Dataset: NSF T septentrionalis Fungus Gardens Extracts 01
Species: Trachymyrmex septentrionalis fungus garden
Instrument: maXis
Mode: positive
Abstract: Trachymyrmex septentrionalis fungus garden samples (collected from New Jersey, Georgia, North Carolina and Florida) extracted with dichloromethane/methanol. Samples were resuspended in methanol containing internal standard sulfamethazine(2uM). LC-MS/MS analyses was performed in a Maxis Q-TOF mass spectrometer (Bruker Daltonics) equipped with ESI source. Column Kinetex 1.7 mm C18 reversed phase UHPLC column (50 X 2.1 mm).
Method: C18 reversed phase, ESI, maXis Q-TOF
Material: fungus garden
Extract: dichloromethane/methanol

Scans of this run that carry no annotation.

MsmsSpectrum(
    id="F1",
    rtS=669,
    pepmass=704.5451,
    data={190.1247: 13, 276.1585: 13, 286.1459: 64, 304.1550: 51, 305.1549: 12, 322.1642: 100, 323.1685: 12, 327.0763: 13, 350.1590: 42, 434.2895: 78, 435.2897: 25, 453.2203: 35, 462.2816: 53, 546.4068: 15, 579.3583: 52, 580.3619: 25, 639.4909: 41, 704.5490: 38}
)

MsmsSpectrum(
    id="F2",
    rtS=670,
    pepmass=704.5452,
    data={190.1218: 29, 245.1156: 26, 286.1406: 80, 304.1527: 86, 322.1662: 100, 323.1693: 26, 327.0786: 26, 350.1562: 59, 434.2875: 92, 435.2929: 42, 453.2193: 66, 462.2817: 48, 579.3594: 84, 580.3616: 44, 591.3831: 17, 592.4102: 21, 639.5044: 20, 704.5504: 61}
)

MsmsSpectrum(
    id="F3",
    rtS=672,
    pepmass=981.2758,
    data={221.0869: 25, 225.0434: 35, 239.0975: 43, 281.0516: 45, 299.0620: 69, 300.0630: 25, 301.0579: 27, 341.0176: 33, 355.0676: 100, 356.0672: 25, 359.0267: 43, 361.0229: 26, 415.0345: 46, 429.0875: 72, 430.0897: 28, 432.0832: 18, 503.1061: 26, 504.1059: 22}
)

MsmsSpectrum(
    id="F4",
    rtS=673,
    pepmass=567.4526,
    data={175.0156: 60, 176.0118: 11, 231.0769: 100, 233.0729: 13, 249.0854: 13, 267.2972: 14, 282.2703: 17, 284.2954: 29, 285.3025: 17, 300.1226: 10, 310.3117: 12, 364.3701: 19, 375.3954: 11, 385.2895: 25, 489.3416: 12, 503.9457: 12, 525.4413: 18, 550.5347: 10}
)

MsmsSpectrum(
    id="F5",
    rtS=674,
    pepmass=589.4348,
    data={185.1325: 8, 222.0070: 13, 239.2372: 7, 285.0536: 12, 309.1277: 23, 310.1245: 6, 360.3241: 8, 364.3114: 7, 415.1794: 7, 449.2785: 30, 450.2814: 28, 505.9241: 10, 532.4841: 10, 586.5067: 13, 587.4512: 7, 587.4807: 9, 587.5557: 52, 589.4362: 100}
)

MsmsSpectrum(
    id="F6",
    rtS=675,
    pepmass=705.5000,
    data={286.1406: 5, 304.1553: 13, 322.1638: 9, 323.1625: 7, 327.0796: 23, 328.0780: 5, 350.1613: 11, 351.1579: 5, 434.2906: 10, 453.2204: 68, 454.2218: 33, 462.2864: 9, 579.3576: 85, 580.3621: 34, 581.3640: 13, 703.5106: 12, 703.5549: 33, 705.4983: 100}
)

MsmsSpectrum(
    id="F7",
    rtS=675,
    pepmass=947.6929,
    data={242.1623: 6, 243.2814: 6, 246.0952: 6, 253.1179: 7, 316.1556: 8, 319.2270: 8, 460.8788: 6, 463.2944: 7, 490.2933: 6, 601.4115: 7, 694.5112: 6, 767.4562: 6, 832.5122: 6, 861.5686: 7, 943.7305: 11, 945.6712: 18, 945.7383: 7, 947.6990: 100}
)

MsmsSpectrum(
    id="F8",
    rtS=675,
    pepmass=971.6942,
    data={297.2768: 14, 427.1771: 7, 608.4089: 7, 708.5751: 8, 802.5453: 8, 802.5801: 8, 840.6939: 13, 907.7644: 9, 908.7923: 11, 911.6510: 8, 912.6601: 13, 930.5822: 8, 931.6004: 10, 968.6882: 15, 968.7371: 17, 969.7255: 21, 969.8038: 8, 971.7082: 100}
)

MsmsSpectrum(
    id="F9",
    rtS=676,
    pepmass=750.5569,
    data={305.1077: 17, 309.2762: 15, 383.1430: 19, 579.3611: 36, 580.3647: 32, 608.9639: 18, 620.5253: 17, 635.4533: 15, 665.5807: 16, 691.5154: 18, 705.4919: 100, 706.5245: 40, 709.5173: 15, 717.5607: 16, 746.5673: 15, 747.5148: 15, 747.5829: 17, 748.5695: 41}
)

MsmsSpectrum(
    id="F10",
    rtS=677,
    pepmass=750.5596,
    data={219.0757: 10, 312.2941: 10, 453.2109: 12, 547.3615: 9, 559.3921: 8, 570.5055: 9, 579.3672: 18, 581.3628: 10, 667.4535: 12, 705.4988: 100, 706.5095: 33, 711.5331: 19, 713.5123: 8, 746.5389: 10, 747.4821: 8, 747.5601: 8, 748.5404: 12, 748.5947: 14}
)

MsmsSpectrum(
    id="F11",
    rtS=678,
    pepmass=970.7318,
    data={197.1521: 14, 228.1460: 11, 265.1334: 12, 391.1728: 12, 408.1569: 12, 451.1332: 11, 648.4879: 11, 743.4747: 14, 844.0312: 10, 861.1581: 12, 889.6940: 13, 890.6775: 29, 907.7720: 12, 910.7570: 11, 911.6845: 14, 913.6836: 12, 968.7165: 53, 970.7302: 100}
)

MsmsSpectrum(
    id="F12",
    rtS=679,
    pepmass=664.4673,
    data={303.2431: 10, 339.2975: 5, 349.2741: 5, 351.2262: 7, 363.3391: 9, 371.2442: 7, 495.2633: 38, 496.2725: 16, 497.2713: 5, 551.3278: 100, 552.3337: 40, 553.3959: 7, 554.3512: 5, 607.3871: 54, 607.4634: 8, 608.3937: 38, 609.4071: 6, 662.5273: 5}
)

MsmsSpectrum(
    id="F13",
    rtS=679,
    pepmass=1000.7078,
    data={224.0730: 10, 297.1759: 7, 337.1165: 14, 339.1082: 8, 434.1932: 17, 489.2251: 9, 498.2488: 9, 577.4644: 7, 603.4852: 9, 607.3724: 7, 685.0021: 8, 686.9993: 9, 819.1433: 7, 940.7047: 14, 943.6508: 7, 997.6943: 7, 998.6916: 22, 1000.7031: 100}
)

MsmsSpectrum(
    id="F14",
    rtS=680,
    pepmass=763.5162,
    data={184.0766: 14, 327.0732: 11, 453.2174: 24, 454.2145: 9, 579.3567: 31, 580.3615: 33, 599.5054: 11, 600.5006: 13, 607.3995: 11, 621.4968: 11, 622.4831: 9, 663.3276: 10, 664.3161: 23, 705.5016: 100, 706.5020: 58, 707.5287: 12, 727.5018: 9, 761.0439: 8}
)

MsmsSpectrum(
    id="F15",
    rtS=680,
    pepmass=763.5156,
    data={184.0723: 15, 453.2142: 19, 531.2156: 9, 551.3292: 16, 579.3513: 33, 579.4075: 8, 580.3717: 13, 607.3917: 14, 608.4000: 15, 622.4962: 14, 663.4444: 10, 664.3211: 53, 665.3394: 9, 666.3202: 9, 696.3446: 8, 705.4989: 100, 706.5030: 34, 719.3755: 12}
)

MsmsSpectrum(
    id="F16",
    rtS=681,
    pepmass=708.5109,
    data={327.0800: 13, 439.2031: 6, 453.2160: 27, 454.2166: 10, 495.2636: 52, 496.2626: 13, 551.3257: 100, 552.3322: 38, 553.3324: 13, 579.3611: 36, 580.3576: 25, 607.3898: 90, 608.3912: 33, 609.3958: 7, 663.4502: 21, 664.4552: 21, 705.5016: 38, 706.5023: 22}
)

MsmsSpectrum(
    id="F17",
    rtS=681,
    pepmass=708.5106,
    data={328.0771: 10, 453.2208: 39, 454.2191: 11, 495.2637: 53, 496.2637: 12, 551.3285: 100, 552.3373: 31, 553.3377: 8, 579.3571: 45, 580.3618: 19, 581.3677: 9, 607.3882: 74, 608.3927: 32, 609.3916: 9, 647.4276: 9, 663.4523: 35, 705.4992: 28, 706.4970: 20}
)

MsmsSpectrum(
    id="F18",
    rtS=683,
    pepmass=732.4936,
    data={235.1064: 4, 263.1329: 4, 495.2711: 8, 496.2685: 7, 497.2740: 4, 551.3425: 9, 552.3189: 8, 607.4023: 14, 662.6113: 4, 663.4659: 9, 687.4366: 12, 688.4476: 15, 722.3695: 4, 728.4854: 91, 729.4859: 100, 729.5912: 5, 730.4922: 21, 730.5746: 9}
)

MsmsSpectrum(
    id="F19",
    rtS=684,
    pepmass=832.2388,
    data={221.0830: 9, 225.0416: 12, 239.0942: 20, 281.0522: 14, 285.0110: 5, 299.0629: 44, 300.0638: 7, 341.0167: 10, 355.0709: 100, 356.0677: 20, 357.0680: 8, 359.0303: 19, 360.0302: 7, 373.0896: 6, 415.0367: 22, 429.0866: 15, 705.4995: 7, 829.6152: 8}
)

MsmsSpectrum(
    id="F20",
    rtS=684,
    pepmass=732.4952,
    data={197.0780: 3, 309.2776: 3, 496.2612: 2, 551.3295: 4, 552.3534: 2, 591.5491: 3, 593.3636: 5, 607.3839: 5, 608.3942: 3, 663.5119: 2, 687.4359: 4, 688.4421: 3, 722.3702: 3, 727.4907: 3, 728.4827: 70, 729.4876: 100, 730.4890: 23, 730.5472: 7}
)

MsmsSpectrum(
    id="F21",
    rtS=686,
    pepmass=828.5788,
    data={221.0842: 16, 225.0417: 11, 239.0954: 35, 281.0495: 12, 285.0092: 18, 295.1038: 9, 299.0612: 39, 307.2584: 7, 355.0689: 100, 356.0688: 18, 359.0284: 22, 400.9742: 12, 415.0342: 13, 429.0847: 10, 579.3666: 12, 705.5005: 20, 706.5059: 16, 707.5001: 7}
)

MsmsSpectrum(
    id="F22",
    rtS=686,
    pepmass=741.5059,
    data={177.1601: 5, 241.0456: 3, 255.0702: 3, 259.2433: 3, 319.2170: 3, 372.2521: 4, 407.2848: 3, 411.3629: 3, 455.3260: 3, 459.2416: 3, 461.1967: 3, 594.3749: 3, 599.5195: 6, 685.4424: 4, 686.4550: 3, 721.5339: 3, 722.5638: 3, 741.5026: 100}
)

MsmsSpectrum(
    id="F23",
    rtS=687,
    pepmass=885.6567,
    data={183.0871: 10, 219.1079: 12, 269.2196: 8, 325.3061: 9, 341.1094: 9, 502.4034: 9, 559.4625: 11, 573.2065: 11, 604.4667: 8, 650.4750: 8, 715.5724: 20, 727.4933: 11, 733.5088: 8, 773.5148: 8, 880.8337: 8, 881.6055: 9, 882.6196: 13, 885.6588: 100}
)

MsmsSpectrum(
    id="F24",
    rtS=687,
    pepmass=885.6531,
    data={216.1450: 7, 336.2292: 7, 339.1102: 10, 348.0873: 8, 349.2000: 7, 397.2216: 8, 423.1634: 9, 520.3493: 6, 582.2973: 8, 677.4590: 7, 715.4486: 7, 715.5557: 8, 727.4816: 13, 817.0544: 7, 822.4944: 7, 822.6301: 7, 881.5856: 6, 885.6555: 100}
)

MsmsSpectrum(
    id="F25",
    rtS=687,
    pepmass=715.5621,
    data={195.0006: 16, 233.0819: 20, 259.2447: 23, 271.1121: 16, 357.1319: 14, 365.2884: 20, 433.3049: 100, 434.3175: 38, 435.3198: 64, 436.3228: 17, 461.2073: 18, 551.4059: 14, 573.4781: 15, 574.4948: 18, 699.5583: 15, 712.5624: 24, 713.5914: 29, 715.5647: 72}
)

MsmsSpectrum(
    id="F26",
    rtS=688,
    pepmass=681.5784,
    data={349.2827: 16, 367.3000: 14, 368.2861: 12, 368.3106: 11, 385.3106: 38, 403.3177: 20, 404.3170: 13, 412.3620: 12, 495.2651: 70, 496.2691: 36, 551.3295: 100, 552.3278: 35, 553.3305: 12, 607.3888: 53, 608.3888: 35, 609.4006: 15, 664.4713: 18, 681.5725: 50}
)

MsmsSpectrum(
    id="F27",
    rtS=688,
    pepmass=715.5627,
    data={173.1352: 9, 187.1053: 10, 223.1474: 11, 246.9703: 9, 317.2051: 10, 318.2084: 8, 322.0113: 9, 353.0721: 8, 433.3054: 68, 434.3033: 12, 435.3189: 22, 436.3238: 21, 565.5243: 9, 586.3777: 8, 712.5256: 14, 712.6143: 8, 713.5855: 21, 715.5618: 100}
)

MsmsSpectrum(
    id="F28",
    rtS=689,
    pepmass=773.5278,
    data={184.0740: 42, 292.2431: 18, 350.2046: 19, 355.0743: 32, 380.3408: 19, 433.3084: 48, 435.3170: 25, 462.9341: 19, 607.3896: 19, 687.5350: 21, 706.5414: 24, 711.5305: 18, 715.5602: 100, 717.4943: 19, 728.4764: 43, 729.5174: 31, 770.5258: 24, 771.5742: 19}
)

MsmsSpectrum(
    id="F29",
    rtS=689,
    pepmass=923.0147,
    data={211.0653: 11, 217.1021: 45, 247.9367: 9, 261.1198: 11, 356.0805: 10, 424.3266: 12, 504.2669: 10, 630.5071: 11, 727.5289: 13, 746.5078: 10, 790.0257: 11, 807.5388: 11, 860.6440: 10, 919.6555: 38, 919.6802: 47, 920.6509: 67, 920.7476: 10, 923.0143: 100}
)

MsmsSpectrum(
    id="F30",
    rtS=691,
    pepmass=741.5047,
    data={205.1963: 2, 295.1765: 2, 382.2375: 2, 391.2728: 4, 399.3986: 2, 464.3479: 2, 485.3147: 2, 504.4459: 3, 557.4401: 2, 594.4406: 2, 599.5071: 9, 600.5065: 5, 616.4944: 2, 689.3856: 2, 721.5383: 2, 723.4858: 2, 739.4890: 5, 741.5041: 100}
)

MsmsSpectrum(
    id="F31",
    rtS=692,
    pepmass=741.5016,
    data={189.0989: 4, 193.1608: 3, 239.1478: 4, 342.1931: 3, 388.2269: 3, 391.2866: 7, 392.2818: 5, 403.3948: 3, 575.4291: 4, 599.4991: 5, 600.4972: 3, 615.4937: 26, 616.5045: 3, 659.4433: 3, 685.4423: 5, 697.4636: 3, 739.5000: 4, 741.5017: 100}
)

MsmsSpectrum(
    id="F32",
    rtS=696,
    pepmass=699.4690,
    data={257.2263: 9, 303.0145: 7, 309.1325: 12, 339.2974: 8, 353.2640: 11, 413.2732: 9, 457.2143: 11, 561.4894: 14, 570.4955: 7, 578.5104: 7, 589.4647: 10, 616.5950: 11, 617.4871: 9, 629.4907: 10, 641.5144: 100, 642.5239: 29, 694.4302: 11, 697.6264: 11}
)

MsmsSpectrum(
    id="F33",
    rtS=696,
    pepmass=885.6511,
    data={220.8172: 5, 243.2094: 5, 335.2221: 5, 343.1831: 6, 344.2130: 5, 372.2638: 5, 377.1940: 9, 377.2715: 5, 413.2591: 6, 491.0689: 5, 522.3539: 7, 548.4063: 5, 715.6213: 8, 825.7737: 5, 849.5483: 5, 883.5614: 5, 883.6428: 7, 885.6550: 100}
)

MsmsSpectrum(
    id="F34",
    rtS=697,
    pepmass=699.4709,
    data={281.0454: 14, 303.2242: 11, 355.0679: 10, 408.3055: 9, 533.3931: 9, 576.5129: 13, 579.5324: 12, 589.4798: 15, 615.5912: 9, 634.5092: 13, 641.5121: 100, 642.5156: 31, 653.2678: 11, 681.5547: 9, 695.4941: 10, 696.5302: 9, 696.7360: 8, 697.7114: 10}
)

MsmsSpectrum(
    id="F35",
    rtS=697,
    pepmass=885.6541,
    data={235.2014: 4, 259.0451: 4, 298.1881: 4, 351.2663: 6, 377.1909: 4, 433.3131: 5, 505.3250: 4, 519.3812: 4, 655.3591: 5, 716.9807: 5, 717.5621: 4, 766.5341: 4, 774.0003: 4, 782.5858: 4, 819.5900: 6, 883.1265: 4, 883.6317: 4, 885.6579: 100}
)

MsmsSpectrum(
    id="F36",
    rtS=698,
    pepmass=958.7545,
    data={243.2099: 10, 307.2636: 100, 307.3440: 12, 309.2824: 75, 310.2791: 24, 311.2893: 14, 329.1303: 7, 354.1488: 7, 440.3412: 8, 719.5035: 9, 727.4874: 10, 728.4713: 7, 790.5295: 7, 830.6034: 7, 911.6537: 7, 955.7346: 13, 956.7114: 16, 958.7638: 17}
)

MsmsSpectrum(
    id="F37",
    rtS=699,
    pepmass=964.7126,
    data={255.0291: 25, 255.1621: 27, 259.1348: 24, 260.2339: 24, 308.2715: 28, 309.2764: 28, 310.2843: 42, 337.1586: 20, 390.1526: 37, 454.1735: 21, 502.3205: 34, 861.6455: 27, 904.7314: 21, 907.7704: 70, 908.7571: 31, 960.1218: 25, 962.6924: 30, 964.7224: 100}
)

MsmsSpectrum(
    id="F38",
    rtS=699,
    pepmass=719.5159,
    data={211.0743: 4, 263.2289: 4, 314.2931: 4, 327.0749: 10, 453.2169: 18, 454.2191: 6, 485.2556: 4, 562.4365: 4, 563.4395: 5, 579.3621: 53, 579.6396: 4, 580.3605: 25, 593.3756: 8, 594.3735: 10, 705.4982: 100, 706.5016: 25, 707.5078: 6, 719.5074: 23}
)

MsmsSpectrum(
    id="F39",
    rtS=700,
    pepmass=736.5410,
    data={231.1982: 8, 453.2052: 12, 467.2368: 8, 468.2366: 10, 575.4932: 9, 576.5044: 8, 579.3686: 16, 580.3710: 10, 593.3749: 36, 594.3931: 10, 595.3912: 9, 615.4879: 16, 616.5009: 10, 719.5150: 100, 720.5137: 72, 721.5308: 14, 733.5815: 8, 734.5716: 8}
)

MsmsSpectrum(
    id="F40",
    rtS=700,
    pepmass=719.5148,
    data={239.1720: 6, 327.0814: 13, 438.2842: 4, 453.2187: 38, 454.2299: 8, 579.3599: 76, 580.3589: 16, 591.3643: 5, 593.3801: 10, 667.3883: 4, 704.4904: 5, 705.5018: 100, 706.0815: 4, 706.5133: 29, 717.5516: 5, 717.6209: 6, 717.7915: 6, 719.5219: 14}
)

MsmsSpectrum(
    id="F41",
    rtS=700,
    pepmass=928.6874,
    data={217.1041: 15, 249.0907: 14, 268.1840: 12, 295.0759: 13, 311.0779: 20, 320.1551: 14, 323.1086: 23, 325.1054: 12, 334.1652: 14, 335.1660: 18, 357.2590: 12, 363.1674: 12, 390.2434: 16, 409.2691: 15, 871.7805: 13, 925.7144: 25, 926.6736: 45, 928.6835: 100}
)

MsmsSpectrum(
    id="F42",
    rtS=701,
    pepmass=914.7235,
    data={190.1380: 6, 191.1251: 6, 210.1770: 7, 247.0949: 14, 279.2360: 8, 291.0792: 7, 293.1006: 8, 293.1760: 30, 307.2635: 89, 308.2702: 26, 309.2792: 100, 310.2827: 33, 311.1127: 36, 312.1137: 12, 330.1214: 10, 371.1277: 6, 637.4796: 8, 912.6640: 17}
)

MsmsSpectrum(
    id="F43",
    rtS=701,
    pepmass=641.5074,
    data={268.2171: 9, 311.2902: 11, 329.2410: 15, 339.2887: 14, 359.2473: 13, 365.3120: 16, 386.3303: 9, 507.2569: 9, 523.4839: 14, 573.4885: 13, 583.4592: 5, 586.4276: 12, 638.6224: 10, 639.3085: 6, 639.3969: 7, 639.5851: 14, 641.5081: 100}
)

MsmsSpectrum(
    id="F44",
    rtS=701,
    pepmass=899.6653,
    data={219.1879: 9, 288.9802: 9, 311.1077: 15, 366.1439: 10, 397.2234: 11, 422.2185: 13, 468.2984: 12, 552.3495: 9, 609.4084: 8, 641.4995: 9, 705.4983: 8, 708.5527: 13, 739.5596: 8, 779.5421: 8, 788.5515: 8, 793.5964: 9, 897.7156: 17, 899.6700: 100}
)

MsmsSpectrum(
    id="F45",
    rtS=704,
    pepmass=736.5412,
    data={259.1806: 4, 297.1247: 5, 355.0194: 4, 399.0361: 4, 453.2196: 5, 454.2206: 5, 467.2525: 4, 468.2399: 10, 551.9992: 4, 576.5126: 4, 579.3619: 22, 580.3571: 5, 593.3740: 40, 594.3836: 15, 599.4895: 4, 719.5126: 100, 720.5196: 42, 721.5166: 11}
)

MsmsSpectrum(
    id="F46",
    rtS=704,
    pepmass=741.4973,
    data={203.1857: 1, 270.1312: 1, 300.1573: 1, 317.1878: 1, 500.9801: 1, 572.3755: 1, 599.4990: 3, 600.5028: 1, 660.9720: 1, 667.1398: 1, 676.5679: 1, 705.7875: 1, 720.5195: 3, 720.8474: 1, 721.5143: 4, 739.4796: 5, 739.5385: 1, 741.4986: 100}
)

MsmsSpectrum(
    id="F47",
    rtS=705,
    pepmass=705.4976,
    data={276.2888: 6, 285.0105: 6, 328.0783: 5, 361.0269: 5, 411.3264: 5, 412.3268: 4, 431.0891: 4, 453.2107: 5, 454.2265: 9, 501.3417: 5, 521.2198: 5, 579.3555: 24, 580.3669: 8, 657.4855: 4, 685.5418: 7, 686.5449: 4, 702.5582: 7, 703.5623: 100}
)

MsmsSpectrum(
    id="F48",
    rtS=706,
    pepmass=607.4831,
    data={215.0461: 100, 216.0509: 13, 263.0524: 13, 271.1085: 75, 272.1166: 13, 283.2634: 11, 348.1225: 11, 484.4532: 8, 537.3022: 9, 553.4222: 7, 563.4335: 8, 575.3344: 9, 605.4133: 16, 605.4533: 15}
)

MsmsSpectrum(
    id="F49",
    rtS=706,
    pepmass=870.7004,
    data={252.1695: 4, 262.1176: 4, 263.1373: 4, 267.0501: 4, 307.1554: 5, 307.2621: 72, 308.2629: 16, 309.2769: 100, 310.2759: 15, 311.2953: 25, 312.2964: 4, 333.2809: 4, 565.0683: 4, 725.3370: 4, 732.6027: 4, 751.5205: 4, 803.5483: 4, 808.5954: 5}
)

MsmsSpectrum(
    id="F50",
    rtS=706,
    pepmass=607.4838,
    data={215.0465: 100, 223.0338: 15, 257.1086: 8, 271.1085: 67, 272.1123: 15, 289.1166: 23, 310.3178: 10, 325.2173: 9, 355.0910: 13, 364.3473: 8, 405.2284: 8, 433.4342: 7, 493.4630: 9, 551.4164: 7, 555.8896: 13, 604.5693: 7}
)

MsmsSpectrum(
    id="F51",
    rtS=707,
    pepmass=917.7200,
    data={195.1393: 10, 217.1046: 11, 308.1554: 13, 309.2814: 30, 310.2810: 12, 311.1115: 11, 320.2306: 14, 348.1582: 11, 365.1823: 12, 575.6803: 11, 600.5350: 14, 675.6808: 15, 771.6047: 11, 857.6158: 12, 859.6196: 15, 914.6714: 29, 915.6862: 43, 917.7120: 100}
)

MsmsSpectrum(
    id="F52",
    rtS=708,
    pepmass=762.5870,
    data={184.0720: 9, 306.1401: 5, 362.2069: 3, 436.2675: 3, 446.2488: 3, 502.3142: 3, 538.3353: 4, 548.3929: 3, 599.5070: 3, 606.4755: 3, 621.4871: 3, 650.4612: 31, 651.4645: 11, 706.4999: 5, 719.5240: 3, 725.5396: 10, 726.5457: 3, 762.5859: 100}
)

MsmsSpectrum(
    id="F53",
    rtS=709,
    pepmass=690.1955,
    data={225.0409: 24, 239.1013: 32, 241.0915: 41, 343.0125: 27, 344.0146: 32, 355.0705: 26, 356.0695: 41, 357.0651: 75, 358.0693: 49, 359.0272: 24, 360.0284: 50, 361.0241: 100, 362.0243: 50, 430.0907: 53, 431.0891: 96, 432.0834: 91, 433.0876: 39, 687.4629: 23}
)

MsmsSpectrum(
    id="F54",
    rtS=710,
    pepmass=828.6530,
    data={239.0952: 8, 251.2102: 8, 265.0699: 7, 267.0865: 66, 268.0854: 11, 285.0969: 100, 286.0969: 21, 307.0887: 7, 307.2627: 46, 308.2644: 7, 309.2835: 37, 310.2668: 12, 343.3309: 8, 374.2133: 8, 669.5813: 6, 813.3928: 7, 824.6809: 7, 825.6069: 7}
)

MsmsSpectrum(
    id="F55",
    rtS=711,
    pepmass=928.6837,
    data={295.0844: 2, 299.0590: 1, 323.1136: 2, 325.1280: 1, 362.1590: 4, 363.1642: 3, 380.1707: 4, 381.1782: 5, 435.2374: 2, 814.5432: 1, 816.5469: 3, 817.5505: 2, 866.7256: 3, 868.6551: 5, 869.6608: 3, 925.7033: 3, 926.6652: 12, 928.6852: 100}
)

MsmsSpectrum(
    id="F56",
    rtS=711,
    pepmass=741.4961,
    data={233.1745: 1, 263.2347: 1, 319.0312: 1, 463.2958: 1, 568.4175: 1, 581.3543: 1, 594.3611: 1, 594.4073: 1, 595.3829: 1, 599.4990: 1, 690.5273: 1, 720.5188: 3, 721.5237: 2, 722.5343: 1, 739.4758: 1, 739.5457: 1, 741.4969: 100}
)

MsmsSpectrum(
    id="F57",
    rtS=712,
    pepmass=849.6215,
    data={289.1392: 8, 306.0307: 7, 331.2064: 6, 432.2306: 9, 505.3366: 9, 570.3911: 6, 597.4758: 7, 621.4969: 9, 634.9044: 7, 717.5736: 7, 758.6266: 7, 783.0526: 7, 791.5593: 6, 807.9889: 18, 812.4121: 7, 846.5837: 13, 847.5961: 13, 849.6169: 100}
)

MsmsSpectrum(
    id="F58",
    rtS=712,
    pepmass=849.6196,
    data={199.1452: 6, 251.1225: 6, 283.0175: 8, 311.2931: 6, 355.0714: 10, 359.0295: 6, 371.1142: 7, 383.1351: 6, 561.3569: 7, 569.3804: 14, 600.5043: 8, 635.5864: 7, 639.4429: 7, 723.4665: 10, 845.6145: 7, 846.6148: 15, 847.6201: 26, 849.6175: 100}
)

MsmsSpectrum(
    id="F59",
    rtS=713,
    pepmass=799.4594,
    data={167.9940: 18, 236.0234: 12, 307.2682: 14, 324.2924: 12, 619.4642: 23, 707.5275: 12, 719.5141: 14, 729.5547: 14, 730.5432: 17, 730.5765: 13, 732.5926: 14, 734.5744: 13, 738.6387: 12, 741.5010: 100, 742.5025: 82, 743.5150: 30, 743.5836: 14, 749.5108: 14}
)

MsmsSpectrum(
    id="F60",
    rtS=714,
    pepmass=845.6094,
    data={177.1256: 18, 183.1087: 17, 219.1674: 17, 291.2110: 16, 306.2098: 18, 331.1924: 20, 439.2365: 16, 543.4090: 16, 630.5105: 16, 726.5384: 19, 729.5269: 16, 783.5663: 15, 786.6140: 17, 808.0007: 19, 842.7078: 16, 843.7656: 16, 844.0384: 18, 845.6118: 100}
)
